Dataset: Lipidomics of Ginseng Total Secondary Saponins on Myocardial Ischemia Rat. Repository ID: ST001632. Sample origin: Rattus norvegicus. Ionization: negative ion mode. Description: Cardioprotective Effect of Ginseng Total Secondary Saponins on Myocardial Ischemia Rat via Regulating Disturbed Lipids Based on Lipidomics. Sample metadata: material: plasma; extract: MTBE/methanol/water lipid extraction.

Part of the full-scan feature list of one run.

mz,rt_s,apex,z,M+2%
949.672,462,2.8e3,-,-
622.290,462,1.7e3,-,-
589.348,462,1.4e3,-,-
677.497,463,2.6e3,-,-
524.279,463,1.5e3,-,-
1132.626,463,1.4e3,-,-
588.616,464,1.1e3,-,-
600.390,466,6.0e3,-,-
995.614,466,4.2e3,-,-
718.289,466,2.4e3,-,-
700.306,466,2.0e3,-,-
904.576,467,2.7e3,-,-
742.500,468,2.9e3,-,-
564.310,468,1.8e3,-,-
480.303,470,2.7e3,-,-
541.316,470,2.1e3,-,-
540.238,470,1.0e3,-,-
828.555,471,4.6e3,-,-
601.393,471,1.6e3,-,-
671.293,471,1.4e3,-,-
1052.657,472,6.2e3,1,-
517.832,472,2.7e3,-,-
552.331,473,6.4e3,-,-
1025.638,473,4.0e3,1,-
598.290,473,3.1e3,-,-
625.309,473,2.3e3,-,-
541.324,474,3.4e3,-,-
829.558,474,1.8e3,-,-
540.440,474,1.6e3,-,-
540.459,474,9.2e2,-,-
1003.691,479,3.6e3,-,-
550.352,480,5.4e3,-,-
676.307,480,4.1e3,-,-
905.579,480,1.0e3,-,-
1035.583,483,5.4e3,1,-
725.509,483,3.0e3,-,-
540.487,483,1.5e3,-,-
1036.791,483,1.4e3,-,-
540.079,483,1.0e3,-,-
584.357,484,4.6e3,-,-
